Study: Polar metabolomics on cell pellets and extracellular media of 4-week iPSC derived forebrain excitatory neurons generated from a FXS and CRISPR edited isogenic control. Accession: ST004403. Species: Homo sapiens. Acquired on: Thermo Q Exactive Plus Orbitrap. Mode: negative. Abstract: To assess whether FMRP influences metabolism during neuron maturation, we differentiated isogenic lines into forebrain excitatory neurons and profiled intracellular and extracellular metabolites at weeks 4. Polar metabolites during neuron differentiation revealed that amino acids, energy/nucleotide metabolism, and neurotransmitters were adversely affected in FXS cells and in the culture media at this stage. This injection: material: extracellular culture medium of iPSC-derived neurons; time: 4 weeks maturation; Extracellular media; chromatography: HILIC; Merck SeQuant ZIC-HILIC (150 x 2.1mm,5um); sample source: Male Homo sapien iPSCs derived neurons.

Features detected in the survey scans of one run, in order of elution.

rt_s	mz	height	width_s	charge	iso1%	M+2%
28	115.029	5.6e5	37	-	-	-
28	122.071	5.6e5	40	-	-	-
28	239.105	5.4e5	17	-	-	-
28	176.057	5.2e5	35	-	-	-
28	149.035	5.1e5	52	-	-	-
28	199.062	5.1e5	52	-	-	-
28	85.003	5.1e5	13	-	-	-
28	94.040	5.1e5	32	-	-	-
28	117.045	4.9e5	39	-	-	-
28	121.028	4.9e5	16	-	-	-
28	218.104	4.9e5	39	-	-	-
28	182.046	4.8e5	39	-	-	-
28	226.073	4.7e5	13	-	-	-
28	227.105	4.7e5	7	-	-	-
28	84.019	4.7e5	19	-	-	-
28	153.030	4.6e5	52	-	-	-
28	116.034	4.6e5	39	-	-	-
28	201.089	4.6e5	23	-	-	-
28	100.003	4.5e5	39	-	-	-
28	144.019	4.5e5	23	-	-	-
28	119.035	4.3e5	37	-	-	-
28	154.061	4.3e5	43	-	-	-
28	190.062	4.2e5	17	-	-	-
28	146.046	4.1e5	6	-	-	-
28	251.105	4.1e5	17	-	-	-
28	126.030	4.0e5	39	-	-	-
28	180.077	3.9e5	39	-	-	-
28	141.030	3.9e5	39	-	-	-
28	119.048	3.8e5	19	-	-	-
28	189.041	3.8e5	52	-	-	-
28	108.032	3.7e5	37	-	-	-
28	252.100	3.6e5	17	-	-	-
28	207.088	3.6e5	37	-	-	-
28	126.019	3.4e5	40	-	-	-
28	197.058	3.4e5	7	-	-	-
28	174.041	3.2e5	17	-	-	-
28	155.045	3.2e5	52	-	-	-
28	127.014	3.2e5	6	-	-	-
28	72.992	3.1e5	40	-	-	-
28	180.041	3.1e5	23	-	-	-
28	168.041	3.0e5	39	-	-	-
28	182.056	2.8e5	6	-	-	-
28	85.039	2.8e5	35	-	-	-
28	141.020	2.8e5	23	-	-	-
28	96.032	2.8e5	30	-	-	-
28	167.057	2.8e5	55	-	-	-
28	246.100	2.6e5	7	-	-	-
28	164.057	2.6e5	11	-	-	-
28	153.066	2.5e5	37	-	-	-
28	179.093	2.5e5	53	-	-	-
28	170.072	2.5e5	17	-	-	-
28	217.084	2.4e5	37	-	-	-
28	192.088	2.4e5	22	-	-	-
28	139.014	2.4e5	39	-	-	-
28	192.077	2.4e5	52	-	-	-
28	181.051	2.4e5	37	-	-	-
28	154.025	2.4e5	22	-	-	-
28	168.077	2.4e5	39	-	-	-
28	271.095	2.2e5	7	-	-	-
28	103.029	2.2e5	53	-	-	-
28	199.098	2.2e5	20	-	-	-
28	174.030	2.2e5	20	-	-	-
28	77.013	2.2e5	6	-	-	-
28	204.052	2.2e5	13	-	-	-
28	84.044	2.2e5	52	-	-	-
28	194.056	2.1e5	49	-	-	-
28	80.000	2.1e5	6	-	-	-
28	185.070	2.0e5	6	-	-	-
28	239.069	2.0e5	11	-	-	-
28	129.030	2.0e5	7	-	-	-
28	263.105	2.0e5	6	-	-	-
28	229.073	1.9e5	6	-	-	-
28	198.042	1.9e5	16	-	-	-
28	273.111	1.9e5	13	-	-	-
28	245.116	1.8e5	7	-	-	-
28	238.073	1.8e5	18	-	-	-
28	126.066	1.6e5	19	-	-	-
28	205.109	1.6e5	16	-	-	-
28	153.077	1.4e5	6	-	-	-
28	219.052	1.4e5	7	-	-	-
28	308.127	1.4e5	20	-	-	-
28	233.068	1.3e5	4	-	-	-
28	283.095	1.3e5	13	-	-	-
28	229.109	1.2e5	7	-	-	-
28	260.116	1.2e5	20	-	-	-
28	232.120	1.1e5	6	-	-	-
28	312.122	1.1e5	11	-	-	-
28	228.053	1.1e5	10	-	-	-
29	112.998	2.1e5	20	-	-	-
32	121.028	4.0e5	9	-	-	-
34	166.025	1.7e5	20	-	-	-
34	120.043	1.2e5	7	-	-	-
34	133.065	1.2e5	10	-	-	-
34	195.088	1.1e5	7	-	-	-
34	95.979	1.1e5	10	-	-	-
35	133.014	2.0e5	23	-	-	-
35	156.041	1.6e5	16	-	-	-
35	135.970	1.3e5	7	-	-	-
37	171.102	1.6e5	26	-	-	-
37	157.086	1.5e5	6	-	-	-
38	106.075	1.3e5	6	-	-	-
40	106.036	3.1e5	12	-	-	-
40	226.093	1.2e5	9	-	-	-
41	121.028	3.6e5	12	-	-	-
42	225.089	1.1e6	6	-	-	-
42	228.089	8.4e5	10	-	-	-
42	177.041	6.3e5	39	-	-	-
42	230.105	5.5e5	33	1	16	-
42	229.084	5.0e5	6	-	-	-
42	95.060	4.6e5	55	-	-	-
42	232.084	4.2e5	6	-	-	-
42	242.105	4.2e5	16	1	5	-
42	240.089	4.0e5	6	1	3	-
42	257.116	3.6e5	10	-	-	-
42	266.116	3.5e5	9	1	4	-
42	137.054	3.4e5	39	-	-	-
42	230.068	3.1e5	20	-	-	-
42	186.041	3.1e5	19	-	-	-
42	101.982	2.9e5	24	-	-	-
42	220.084	2.8e5	6	-	-	-
42	215.105	2.6e5	16	-	-	-
42	264.101	2.6e5	10	-	-	-
42	204.052	2.6e5	10	-	-	-
42	171.030	2.5e5	14	-	-	-
42	238.084	2.4e5	9	-	-	-
42	258.100	2.4e5	5	-	-	-
42	282.111	2.3e5	6	-	-	-
42	268.096	2.3e5	4	-	-	-
42	240.100	2.3e5	6	-	-	-
42	270.111	2.2e5	5	-	-	-
42	108.027	2.2e5	33	-	-	-
42	217.109	2.2e5	20	-	-	-
42	151.025	2.1e5	7	-	-	-
42	231.100	2.1e5	10	-	-	-
42	201.041	2.1e5	14	-	-	-
42	190.081	2.0e5	9	-	-	-
42	195.052	2.0e5	13	-	-	-
42	226.084	2.0e5	6	-	-	-
42	142.061	2.0e5	9	-	-	-
42	181.072	1.9e5	17	-	-	-
42	269.080	1.9e5	6	-	-	-
42	202.109	1.9e5	22	-	-	-
42	221.068	1.9e5	7	-	-	-
42	125.054	1.9e5	50	-	-	-
42	126.066	1.8e5	17	-	-	-
42	188.065	1.8e5	6	-	-	-
42	178.081	1.7e5	12	-	-	-
42	214.092	1.7e5	22	-	-	-
42	203.068	1.7e5	6	-	-	-
42	228.052	1.6e5	8	-	-	-
42	80.024	1.5e5	6	-	-	-
42	193.036	1.4e5	7	-	-	-
42	228.100	1.4e5	6	-	-	-
42	284.127	1.4e5	9	-	-	-
42	195.088	1.4e5	9	-	-	-
42	292.132	1.3e5	7	-	-	-
42	102.018	1.3e5	10	-	-	-
42	233.104	1.2e5	10	-	-	-
42	206.104	1.2e5	6	-	-	-
42	233.068	1.2e5	10	-	-	-
42	243.064	1.1e5	4	-	-	-
42	295.106	1.1e5	4	-	-	-
44	156.056	8.4e5	39	-	-	-
44	211.073	7.1e5	20	-	-	-
44	169.051	7.0e5	39	-	-	-
44	172.051	4.9e5	39	-	-	-
44	158.054	3.9e5	40	-	-	-
44	119.043	3.6e5	37	-	-	-
44	93.044	3.6e5	39	-	-	-
44	149.054	3.5e5	50	-	-	-
44	215.093	3.3e5	53	-	-	-
44	215.068	2.9e5	33	-	-	-
44	152.082	2.9e5	40	-	-	-
44	214.109	2.7e5	39	-	-	-
44	112.003	2.5e5	26	-	-	-
44	99.055	2.4e5	68	-	-	-
44	189.089	2.3e5	39	-	-	-
44	148.070	2.3e5	53	-	-	-
44	131.009	2.2e5	10	-	-	-
44	96.019	2.1e5	16	-	-	-
44	120.032	2.0e5	17	-	-	-
44	195.067	1.9e5	19	-	-	-
44	163.025	1.8e5	13	-	-	-
44	207.052	1.8e5	16	-	-	-
44	192.041	1.6e5	9	-	-	-
44	219.052	1.5e5	13	-	-	-
44	209.067	1.5e5	7	-	-	-
44	280.096	1.4e5	10	-	-	-
44	130.050	1.4e5	20	-	-	-
44	169.061	1.3e5	7	-	-	-
44	153.041	1.3e5	16	-	-	-
44	121.998	1.2e5	9	-	-	-
44	223.083	1.2e5	4	-	-	-
44	110.036	1.1e5	10	-	-	-
45	106.004	1.8e5	17	-	-	-
45	256.095	1.4e5	39	-	-	-
45	113.023	1.1e5	12	-	-	-
47	121.028	3.0e5	7	-	-	-
48	134.046	3.5e5	7	-	-	-
48	106.044	3.2e5	13	-	-	-
